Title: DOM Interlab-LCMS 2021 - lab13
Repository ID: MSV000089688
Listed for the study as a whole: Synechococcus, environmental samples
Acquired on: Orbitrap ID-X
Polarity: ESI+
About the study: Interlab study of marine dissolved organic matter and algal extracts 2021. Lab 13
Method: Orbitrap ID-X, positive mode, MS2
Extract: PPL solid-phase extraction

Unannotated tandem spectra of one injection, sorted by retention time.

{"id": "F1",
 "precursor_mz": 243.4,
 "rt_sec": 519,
 "mz_values": [81.2,91.1,95.2,105.2,119.2,123.2,133.2,147.3,161.3,161.3,179.3,179.3,189.3,207.3,225.4,243.4],
 "intensity_values": [8.9,6.9,10.3,8.6,14.2,11.0,21.2,6.9,7.8,44.5,11.2,16.9,10.4,100.0,21.4,12.7]}

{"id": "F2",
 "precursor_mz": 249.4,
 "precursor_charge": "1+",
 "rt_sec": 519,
 "mz_values": [79.1,81.1,85.0,107.2,121.2,126.1,143.2,144.1,149.2,161.3,171.2,189.3,189.3,203.3,231.3,231.4,249.4,249.4],
 "intensity_values": [6.6,27.7,16.6,7.1,7.0,8.3,7.4,6.9,12.9,12.0,9.0,100.0,5.0,8.1,14.1,6.2,31.2,10.7]}

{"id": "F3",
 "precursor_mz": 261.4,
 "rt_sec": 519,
 "mz_values": [81.1,85.1,105.2,109.2,121.2,127.2,135.2,137.2,155.2,159.2,161.2,173.3,183.3,201.3,215.3,243.3,261.4,261.4],
 "intensity_values": [10.3,12.9,20.5,19.9,29.2,23.9,20.9,22.5,19.7,83.9,100.0,42.5,21.0,99.8,26.0,33.6,60.3,37.9]}

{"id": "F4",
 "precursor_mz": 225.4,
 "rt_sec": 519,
 "mz_values": [81.2,85.0,91.1,93.2,95.2,97.2,105.2,118.1,119.2,123.2,147.3,161.3,165.3,179.3,189.3,207.3,225.4,225.4],
 "intensity_values": [21.4,9.2,10.2,16.2,24.8,14.4,17.2,9.0,24.2,28.5,10.5,37.8,14.8,18.0,13.7,100.0,15.9,12.7]}

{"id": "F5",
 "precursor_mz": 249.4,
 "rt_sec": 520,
 "mz_values": [81.1,85.0,121.2,126.1,143.2,144.1,147.2,149.2,161.3,171.3,189.3,203.3,208.3,217.3,231.3,231.4,249.4,249.4],
 "intensity_values": [24.4,28.4,7.9,10.7,9.6,9.5,8.0,11.0,12.0,11.1,100.0,12.5,8.2,8.7,13.6,12.1,39.0,21.0]}

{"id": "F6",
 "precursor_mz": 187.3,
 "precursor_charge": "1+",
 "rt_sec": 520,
 "mz_values": [55.1,83.2,88.1,105.2,187.3],
 "intensity_values": [16.3,28.4,100.0,4.6,49.0]}

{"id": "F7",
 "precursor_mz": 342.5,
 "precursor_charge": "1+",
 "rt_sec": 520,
 "mz_values": [90.1,163.2,191.3,193.3,205.3,219.4,233.3,247.4,265.4,275.4,279.4,293.4,307.5,311.5,325.5,342.6],
 "intensity_values": [24.2,19.4,25.0,48.9,21.2,16.8,17.5,22.6,19.2,24.8,17.5,100.0,31.9,38.6,72.3,29.1]}

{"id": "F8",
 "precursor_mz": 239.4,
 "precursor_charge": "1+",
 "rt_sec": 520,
 "mz_values": [93.2,95.1,95.2,101.2,105.1,119.2,123.2,123.2,133.2,151.2,161.3,179.2,179.3,193.3,207.3,221.3,239.4,239.4],
 "intensity_values": [14.1,17.5,14.0,15.6,9.6,12.1,36.7,18.6,19.4,11.7,43.2,13.6,68.0,11.1,86.6,11.1,100.0,11.9]}

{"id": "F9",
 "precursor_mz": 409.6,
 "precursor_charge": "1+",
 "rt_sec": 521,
 "mz_values": [173.5,299.4,315.4,315.5,331.5,333.5,359.5,361.5,361.5,375.5,375.6,377.5,393.5,393.6,409.6,409.6],
 "intensity_values": [40.5,37.8,35.1,37.4,40.4,35.3,41.4,33.7,32.9,49.4,66.3,38.2,78.9,67.6,100.0,72.7]}

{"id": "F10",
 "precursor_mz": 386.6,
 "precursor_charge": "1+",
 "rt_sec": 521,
 "mz_values": [231.3,249.4,259.4,263.4,277.4,291.4,291.4,309.4,319.4,319.5,323.5,337.5,337.5,351.5,351.5,369.5,386.7],
 "intensity_values": [48.7,40.1,47.5,39.9,60.0,77.2,34.9,63.9,45.7,41.1,40.7,100.0,39.4,62.8,53.1,71.8,31.3]}

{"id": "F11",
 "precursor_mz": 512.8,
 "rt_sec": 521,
 "mz_values": [173.5,175.3,235.3,417.6,417.6,427.6,445.6,445.6,449.6,459.7,463.6,463.7,477.6,477.7,478.7,495.7,495.7,512.9],
 "intensity_values": [47.2,45.7,90.9,43.8,41.3,40.8,61.0,62.4,34.7,42.6,71.3,65.9,66.7,100.0,38.2,50.5,58.8,45.4]}

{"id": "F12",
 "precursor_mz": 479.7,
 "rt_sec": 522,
 "mz_values": [293.3,385.5,403.6,413.6,417.6,427.6,431.6,444.6,445.6,445.6,445.7,462.7,463.6,463.7,479.6,479.6,479.7,479.7],
 "intensity_values": [31.2,33.3,39.6,44.2,36.6,27.9,44.2,25.9,25.4,87.2,53.3,34.8,35.7,83.3,32.5,39.9,100.0,45.1]}

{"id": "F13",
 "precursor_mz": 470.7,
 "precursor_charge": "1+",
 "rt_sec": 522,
 "mz_values": [343.5,357.5,361.5,375.5,375.6,389.5,393.5,403.5,403.6,407.6,417.6,421.6,421.6,435.6,435.6,453.6,453.7,470.8],
 "intensity_values": [36.1,37.1,37.4,61.6,35.3,37.2,40.5,47.9,67.9,38.7,49.7,100.0,61.2,85.5,83.9,78.2,68.0,23.9]}

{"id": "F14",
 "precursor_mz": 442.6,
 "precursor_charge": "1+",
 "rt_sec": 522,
 "mz_values": [317.5,331.5,335.5,345.5,349.5,349.5,359.5,367.5,377.5,391.6,395.5,395.6,409.6,409.6,427.6,427.6],
 "intensity_values": [46.3,42.3,47.7,42.6,42.7,63.0,45.7,45.3,84.8,45.4,70.3,80.1,48.6,100.0,42.5,56.7]}

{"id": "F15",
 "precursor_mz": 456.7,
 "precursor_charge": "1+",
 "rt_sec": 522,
 "mz_values": [329.5,347.5,361.5,361.5,371.5,375.5,379.6,389.5,393.6,403.6,407.5,407.6,421.6,421.6,439.6,439.6,456.7],
 "intensity_values": [43.4,43.3,32.9,60.4,36.8,32.5,36.6,82.8,36.4,35.3,45.8,92.7,100.0,33.3,39.7,82.8,35.5]}

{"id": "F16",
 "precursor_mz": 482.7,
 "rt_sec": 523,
 "mz_values": [173.5,355.5,369.5,387.5,387.6,405.6,405.6,415.6,415.6,429.6,433.6,433.6,447.6,447.6,447.7,465.6,465.7,482.7],
 "intensity_values": [32.3,31.7,33.5,47.6,41.1,35.1,32.4,37.4,70.2,43.9,62.5,60.2,43.8,100.0,34.1,61.3,83.8,32.1]}

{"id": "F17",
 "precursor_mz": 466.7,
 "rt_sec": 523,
 "mz_values": [85.1,371.5,371.6,389.5,399.5,399.6,403.6,413.6,417.6,417.6,431.6,431.6,448.7,449.6,449.7,466.7,466.7,466.7],
 "intensity_values": [35.8,47.2,40.5,56.8,37.0,41.3,35.4,38.7,61.5,38.9,77.9,72.5,72.1,100.0,78.6,50.6,40.0,73.8]}

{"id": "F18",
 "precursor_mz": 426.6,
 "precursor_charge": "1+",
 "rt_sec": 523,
 "mz_values": [301.4,315.5,319.4,333.5,333.5,351.5,361.5,361.5,365.5,375.6,379.5,379.6,393.5,393.6,411.6,411.6],
 "intensity_values": [41.0,50.7,52.9,62.1,54.1,74.6,50.4,73.8,42.6,42.9,91.8,72.6,89.1,100.0,89.6,71.5]}

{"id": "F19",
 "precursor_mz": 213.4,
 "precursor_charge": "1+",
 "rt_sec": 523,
 "mz_values": [55.1,57.1,79.1,81.2,93.2,105.2,107.2,111.2,119.2,121.2,123.2,139.2,149.3,153.2,159.3,177.3,195.3],
 "intensity_values": [4.9,100.0,12.4,10.6,21.5,15.3,14.1,17.8,20.4,51.6,25.1,12.0,12.2,18.4,12.1,23.3,40.7]}

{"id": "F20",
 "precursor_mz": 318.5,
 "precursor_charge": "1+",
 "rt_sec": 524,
 "mz_values": [91.1,101.1,115.2,119.2,137.2,137.2,169.3,173.3,191.3,201.3,209.3,219.3,226.4,237.3,251.4,259.4,269.4,318.6],
 "intensity_values": [10.6,4.5,14.7,9.0,15.8,21.6,11.0,11.8,40.1,8.4,14.3,100.0,7.7,47.0,23.3,7.0,9.6,26.5]}

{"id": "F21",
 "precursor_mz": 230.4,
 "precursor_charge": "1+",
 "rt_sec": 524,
 "mz_values": [57.1,69.1,81.2,83.2,93.2,95.2,97.2,107.2,121.2,135.3,152.3,153.3,163.3,170.3,195.3,198.3],
 "intensity_values": [6.8,25.3,7.0,6.0,10.2,6.9,9.9,12.3,6.4,37.6,18.2,23.3,6.0,9.0,7.3,100.0]}

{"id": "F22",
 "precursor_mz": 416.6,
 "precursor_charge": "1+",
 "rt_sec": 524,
 "mz_values": [173.5,247.3,261.4,279.4,289.4,307.4,321.5,335.4,339.5,349.5,349.5,353.5,367.5,381.5,381.6,399.6,416.7],
 "intensity_values": [35.8,40.5,36.1,39.6,51.7,53.7,62.9,49.5,42.6,63.0,39.5,38.5,100.0,68.4,39.6,45.3,25.8]}

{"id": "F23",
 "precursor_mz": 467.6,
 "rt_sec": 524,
 "mz_values": [93.2,105.2,185.3,373.5,389.5,401.6,417.6,419.5,419.6,433.6,433.6,450.6,451.6,451.6,467.6,467.6,467.7,467.7],
 "intensity_values": [22.7,16.4,15.5,21.2,15.9,21.4,16.6,27.8,23.9,15.7,39.8,16.2,27.0,36.4,100.0,19.5,31.1,21.1]}

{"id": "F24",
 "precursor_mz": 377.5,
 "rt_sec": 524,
 "mz_values": [173.5,239.3,271.4,285.4,299.4,299.5,315.5,317.5,327.5,343.5,345.5,359.5,359.5,361.5,377.5,377.6],
 "intensity_values": [24.4,23.2,25.1,24.9,27.1,37.1,37.4,27.9,32.1,37.3,34.5,23.1,38.8,48.7,100.0,56.1]}

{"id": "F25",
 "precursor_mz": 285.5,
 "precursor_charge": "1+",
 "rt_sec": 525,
 "mz_values": [67.1,105.2,123.2,145.2,147.3,151.2,161.3,171.3,175.3,189.3,193.3,207.3,217.3,235.4,253.4,285.6],
 "intensity_values": [20.8,14.4,38.9,15.9,37.9,19.0,14.9,26.3,19.5,100.0,12.7,71.5,53.5,89.6,36.7,14.8]}

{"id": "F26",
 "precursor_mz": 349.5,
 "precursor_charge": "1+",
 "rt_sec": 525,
 "mz_values": [189.2,211.3,215.3,229.3,243.4,257.4,271.4,285.4,289.4,303.5,317.5,331.5,331.5,333.5,349.5,349.5,349.5],
 "intensity_values": [17.8,39.8,31.4,40.9,44.1,32.2,55.9,30.6,59.8,32.4,38.7,36.6,43.2,34.0,40.2,100.0,53.0]}

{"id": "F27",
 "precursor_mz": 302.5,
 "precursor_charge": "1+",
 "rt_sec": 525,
 "mz_values": [67.1,105.2,123.2,141.2,147.3,151.2,171.3,173.3,189.3,207.3,217.3,235.4,253.4,267.4,271.4,285.5],
 "intensity_values": [27.2,8.3,21.0,10.1,19.7,21.1,20.8,10.7,47.5,70.8,41.8,71.5,100.0,11.3,9.2,18.7]}

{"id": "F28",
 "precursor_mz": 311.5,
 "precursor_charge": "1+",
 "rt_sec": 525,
 "mz_values": [95.2,123.2,135.2,141.2,161.3,173.3,177.3,191.3,209.3,219.3,233.3,237.3,251.4,271.4,279.4,311.5,311.5],
 "intensity_values": [100.0,76.2,20.0,61.5,32.3,33.1,31.2,41.3,32.0,48.7,48.2,33.3,59.8,36.8,47.1,34.6,32.5]}

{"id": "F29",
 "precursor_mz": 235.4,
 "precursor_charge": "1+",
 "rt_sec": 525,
 "mz_values": [105.2,110.1,119.2,123.2,133.2,133.2,146.8,147.2,147.3,151.2,171.3,175.2,175.3,189.3,203.3,217.3,235.3,235.4],
 "intensity_values": [32.1,11.8,30.1,48.6,20.1,25.7,9.4,35.7,25.7,42.6,25.0,43.1,70.3,53.6,25.2,48.6,30.5,100.0]}

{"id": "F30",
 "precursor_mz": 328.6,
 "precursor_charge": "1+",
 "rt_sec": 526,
 "mz_values": [81.2,95.2,98.2,98.2,99.2,112.2,123.2,135.3,140.2,141.2,158.3,159.3,176.3,311.5,328.6],
 "intensity_values": [7.6,15.7,4.8,9.5,4.5,4.1,15.6,3.8,36.0,18.4,74.5,3.3,39.0,9.7,100.0]}

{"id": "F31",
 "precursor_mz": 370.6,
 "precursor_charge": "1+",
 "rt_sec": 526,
 "mz_values": [187.3,205.3,215.3,233.3,251.4,261.4,275.4,293.4,321.5,335.5,335.5,336.5,353.5,353.5,370.6,370.6],
 "intensity_values": [10.4,13.8,10.7,20.7,15.2,11.8,11.6,14.6,14.0,11.6,100.0,22.7,13.8,18.5,12.4,15.3]}

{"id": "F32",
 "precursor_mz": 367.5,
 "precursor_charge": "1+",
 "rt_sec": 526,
 "mz_values": [158.3,176.3,205.3,215.3,231.3,233.3,251.4,275.4,291.4,293.4,321.5,328.6,335.5,335.5,353.5,353.5],
 "intensity_values": [33.6,15.3,17.0,11.7,14.8,22.5,14.1,13.6,13.5,14.4,14.3,88.8,16.0,100.0,22.6,24.4]}

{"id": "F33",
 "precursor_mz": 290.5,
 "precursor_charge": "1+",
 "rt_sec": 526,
 "mz_values": [81.2,93.2,95.2,111.2,125.2,135.3,139.2,149.3,159.3,177.3,195.3,205.3,209.4,223.4,237.4,255.4],
 "intensity_values": [20.3,10.4,13.2,11.3,9.3,17.0,9.3,12.0,37.2,100.0,22.0,16.6,73.6,33.7,14.9,18.1]}

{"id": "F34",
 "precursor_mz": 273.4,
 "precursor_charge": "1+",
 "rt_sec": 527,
 "mz_values": [67.1,81.2,93.2,95.2,111.2,133.2,135.3,139.2,149.3,159.3,175.2,177.3,195.3,205.3,209.4,215.3,223.4,273.4],
 "intensity_values": [20.8,29.4,24.2,21.4,18.5,10.2,21.5,18.3,18.1,50.9,5.4,100.0,23.8,17.9,37.9,5.9,23.1,10.9]}

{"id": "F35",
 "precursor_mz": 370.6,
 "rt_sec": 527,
 "mz_values": [187.3,205.3,233.3,251.4,261.4,275.4,293.4,303.4,321.5,335.5,335.5,336.5,353.5,353.5,370.6,370.6],
 "intensity_values": [10.2,15.0,19.3,15.6,12.1,10.4,12.4,9.8,17.0,10.5,100.0,15.8,14.8,20.3,9.8,29.2]}

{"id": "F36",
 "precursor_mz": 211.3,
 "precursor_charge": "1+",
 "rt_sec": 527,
 "mz_values": [55.1,57.1,81.2,91.1,93.2,95.2,101.1,105.2,107.2,111.2,111.2,133.2,147.3,151.3,165.3,179.3,183.3,211.3],
 "intensity_values": [26.3,27.1,30.6,24.2,25.2,21.3,4.1,33.3,35.0,19.5,29.1,67.3,40.2,59.8,39.6,58.1,81.1,100.0]}

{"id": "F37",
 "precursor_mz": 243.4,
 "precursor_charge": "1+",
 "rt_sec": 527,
 "mz_values": [55.1,57.1,81.2,93.2,95.2,105.2,107.2,111.2,111.2,123.2,133.2,147.3,151.3,165.3,175.2,183.3,193.3,211.3],
 "intensity_values": [11.5,12.7,14.7,10.7,13.2,14.0,16.0,8.7,17.2,9.2,8.7,27.6,13.2,32.3,14.9,100.0,10.7,83.7]}

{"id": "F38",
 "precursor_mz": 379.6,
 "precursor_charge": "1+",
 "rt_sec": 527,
 "mz_values": [232.3,241.4,250.3,259.4,273.4,286.5,287.4,301.4,331.5,345.5,347.5,361.5,363.5,363.5,379.5,379.5],
 "intensity_values": [44.7,51.4,43.3,45.7,43.6,43.8,51.3,58.8,94.0,75.8,53.0,49.1,48.4,100.0,64.8,90.9]}

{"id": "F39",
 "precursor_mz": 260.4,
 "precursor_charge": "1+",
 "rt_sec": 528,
 "mz_values": [57.1,81.2,107.2,111.2,147.3,151.3,165.3,175.3,183.3,193.3,211.3],
 "intensity_values": [4.1,4.5,5.1,6.9,12.2,6.3,15.2,4.2,59.7,6.0,100.0]}

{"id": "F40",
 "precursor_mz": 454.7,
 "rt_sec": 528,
 "mz_values": [299.4,317.5,327.4,341.5,345.5,359.5,377.5,387.5,387.6,391.6,401.6,405.6,405.6,419.6,419.6,437.6,437.7,454.7],
 "intensity_values": [27.6,25.3,28.9,25.1,31.6,47.6,48.5,58.0,35.4,34.4,27.6,72.2,33.9,71.9,70.8,100.0,55.4,46.2]}

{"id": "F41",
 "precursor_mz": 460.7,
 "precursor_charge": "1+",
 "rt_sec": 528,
 "mz_values": [273.4,291.4,305.4,319.4,333.5,347.5,351.5,361.5,365.5,375.5,379.5,393.5,411.5,411.6,425.6,443.6,460.7,460.7],
 "intensity_values": [42.5,35.5,39.2,35.4,63.2,36.1,47.3,48.3,55.7,35.8,48.3,100.0,35.6,91.4,79.2,39.6,37.8,49.3]}

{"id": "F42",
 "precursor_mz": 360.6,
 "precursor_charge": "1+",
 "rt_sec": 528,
 "mz_values": [81.2,95.2,99.2,123.2,140.2,155.3,158.3,172.3,190.3,311.4,311.5,324.6,325.6,342.6,343.6,360.6],
 "intensity_values": [11.4,28.7,7.7,19.5,56.0,16.8,89.6,56.2,61.5,6.3,6.9,44.1,6.2,100.0,18.3,17.6]}

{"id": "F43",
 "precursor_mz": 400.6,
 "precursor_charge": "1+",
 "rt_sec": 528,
 "mz_values": [231.3,245.4,259.4,273.4,277.4,287.4,291.4,305.4,319.4,323.5,333.5,333.5,337.5,351.5,365.5,383.5,400.7],
 "intensity_values": [36.9,52.2,28.6,50.7,30.8,32.6,54.2,76.2,36.5,56.2,62.2,29.4,42.5,100.0,96.2,68.4,33.7]}

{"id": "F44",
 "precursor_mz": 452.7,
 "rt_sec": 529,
 "mz_values": [343.5,357.5,371.6,375.5,375.6,385.5,389.5,389.6,399.6,403.5,403.6,417.6,417.6,435.6,435.6,435.7,452.6,452.7],
 "intensity_values": [34.9,51.4,32.9,40.4,36.0,59.4,34.8,42.3,48.5,49.6,62.4,32.6,100.0,63.3,95.4,13.8,35.1,47.6]}

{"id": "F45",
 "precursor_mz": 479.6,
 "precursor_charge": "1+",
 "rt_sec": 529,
 "mz_values": [71.1,79.1,81.2,89.1,91.1,93.2,105.2,117.2,119.2,131.2,143.2,145.2,157.3,159.3,211.4,445.6,479.6,479.7],
 "intensity_values": [10.7,11.3,10.2,29.4,12.3,16.6,17.7,15.8,17.7,16.3,11.4,11.3,13.7,11.0,11.0,11.1,100.0,28.3]}

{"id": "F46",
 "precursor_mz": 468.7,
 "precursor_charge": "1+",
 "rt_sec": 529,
 "mz_values": [173.5,313.5,341.5,355.5,359.5,373.5,387.6,391.6,401.6,405.6,415.6,419.5,419.6,433.6,433.7,451.6,451.7,468.7],
 "intensity_values": [29.4,32.1,31.0,32.0,35.5,53.5,30.5,47.7,53.9,39.7,29.2,30.7,82.0,100.0,53.7,69.1,33.4,38.8]}

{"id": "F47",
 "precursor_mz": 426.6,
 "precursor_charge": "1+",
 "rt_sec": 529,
 "mz_values": [301.4,319.4,333.5,333.5,347.5,351.5,361.5,361.5,365.5,375.6,379.5,379.6,393.5,393.6,411.6,411.6],
 "intensity_values": [41.3,44.6,61.6,43.6,36.3,66.9,62.0,73.7,45.4,36.8,100.0,70.2,72.0,88.2,86.6,46.3]}

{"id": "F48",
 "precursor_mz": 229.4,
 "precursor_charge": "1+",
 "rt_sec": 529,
 "mz_values": [81.2,91.1,93.2,105.2,107.2,109.2,119.2,123.2,133.2,151.3,161.3,179.3,183.3,197.3,211.3],
 "intensity_values": [6.9,5.5,4.7,9.7,7.6,13.4,6.9,5.9,47.8,73.3,11.7,100.0,6.0,4.4,22.8]}

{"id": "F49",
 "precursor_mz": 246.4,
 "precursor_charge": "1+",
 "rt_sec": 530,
 "mz_values": [109.2,123.2,133.2,151.3,161.3,179.3,183.3,197.3,211.3,215.3,229.4,246.5],
 "intensity_values": [7.2,4.0,32.9,50.0,8.7,100.0,7.9,6.7,41.9,8.6,15.2,18.1]}

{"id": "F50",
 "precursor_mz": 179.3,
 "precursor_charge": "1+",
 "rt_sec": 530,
 "mz_values": [67.1,79.1,81.2,91.1,93.2,105.2,107.2,109.2,109.2,119.2,123.2,133.2,137.2,151.3,161.3,179.3],
 "intensity_values": [8.9,9.5,18.6,19.6,9.8,41.5,7.5,7.6,6.0,11.5,9.9,95.8,5.3,100.0,16.0,45.3]}

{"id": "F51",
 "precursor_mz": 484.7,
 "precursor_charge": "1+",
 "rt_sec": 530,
 "mz_values": [329.5,357.5,371.5,371.6,375.5,389.5,403.6,407.6,417.6,417.6,421.6,431.6,435.6,435.6,449.6,449.7,467.7,467.7],
 "intensity_values": [32.6,33.6,30.4,31.2,39.4,56.3,32.9,42.7,67.7,44.2,37.2,39.0,100.0,39.6,85.1,76.6,71.9,49.2]}

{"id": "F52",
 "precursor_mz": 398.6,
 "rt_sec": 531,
 "mz_values": [127.2,143.2,155.2,215.3,289.4,303.4,303.5,321.5,331.5,335.5,349.5,349.5,363.5,363.5,381.5,381.6,398.7],
 "intensity_values": [62.1,71.5,48.7,51.6,59.2,70.0,66.6,75.6,65.8,48.3,92.7,70.6,63.6,100.0,87.4,92.7,31.3]}

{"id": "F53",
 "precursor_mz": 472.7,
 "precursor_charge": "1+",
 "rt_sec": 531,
 "mz_values": [173.5,317.5,345.5,359.5,363.5,373.5,377.5,391.5,395.6,405.6,405.6,419.6,423.6,437.6,437.6,455.6,455.7],
 "intensity_values": [32.6,34.8,49.9,39.8,38.8,35.4,54.2,37.4,36.0,65.1,31.1,29.6,100.0,77.1,43.4,53.7,18.7]}

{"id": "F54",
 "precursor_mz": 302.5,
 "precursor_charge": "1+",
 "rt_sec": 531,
 "mz_values": [81.2,95.2,107.2,109.2,109.2,137.2,147.3,171.3,189.3,207.3,217.3,235.4,243.4,253.4,267.4,285.5],
 "intensity_values": [8.5,8.4,8.1,7.7,8.3,15.9,31.7,25.4,52.1,100.0,22.0,30.4,7.4,62.0,9.1,27.2]}

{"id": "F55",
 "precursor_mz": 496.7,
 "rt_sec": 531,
 "mz_values": [173.5,369.5,401.6,419.6,429.6,429.6,433.6,443.6,447.6,447.6,461.6,461.7,462.6,479.7,479.7,480.7,496.7,496.8],
 "intensity_values": [37.2,41.7,52.3,50.0,62.3,61.0,42.3,42.3,88.5,56.8,81.9,100.0,39.0,91.6,66.1,42.4,37.2,36.3]}

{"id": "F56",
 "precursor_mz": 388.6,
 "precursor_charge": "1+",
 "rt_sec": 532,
 "mz_values": [119.2,157.3,173.5,177.3,233.3,261.4,279.4,293.4,303.5,307.4,321.5,321.5,335.5,339.5,353.5,388.6],
 "intensity_values": [10.3,10.2,12.9,10.2,14.2,18.2,15.2,23.8,17.1,18.6,25.2,11.0,12.5,29.7,17.0,100.0]}

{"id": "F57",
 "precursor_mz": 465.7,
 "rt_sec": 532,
 "mz_values": [327.5,371.5,387.6,389.5,399.5,399.6,403.6,415.6,417.6,417.6,431.6,431.6,447.6,449.6,449.7,465.6,465.7,465.7],
 "intensity_values": [34.0,43.3,35.2,33.3,46.7,41.8,43.1,34.4,51.0,34.1,80.0,99.6,44.1,100.0,65.1,98.1,76.0,34.4]}

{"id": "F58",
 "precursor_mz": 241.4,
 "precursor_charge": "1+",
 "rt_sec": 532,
 "mz_values": [55.1,67.1,83.1,93.2,99.1,107.2,111.2,111.2,121.2,123.2,132.1,135.3,145.2,153.3,163.3,181.3,191.3,227.4],
 "intensity_values": [17.2,34.5,45.5,37.3,39.3,32.4,94.2,33.2,40.2,31.4,8.5,40.3,32.1,73.0,79.3,100.0,64.9,50.1]}

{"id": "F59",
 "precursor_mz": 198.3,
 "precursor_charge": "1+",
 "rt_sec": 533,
 "mz_values": [56.1,58.1,68.1,74.1,81.1,83.1,87.1,91.1,108.2,114.2,116.1,125.2,150.2,156.2,156.2,170.2,173.5,198.3],
 "intensity_values": [6.0,1.1,1.5,3.2,1.1,15.8,1.4,16.7,10.7,1.5,3.5,5.5,3.2,1.5,4.2,0.9,1.0,100.0]}

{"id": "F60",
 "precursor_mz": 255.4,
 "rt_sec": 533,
 "mz_values": [83.1,91.1,198.3,199.3,200.3,255.4],
 "intensity_values": [5.9,10.2,65.1,100.0,6.6,90.2]}
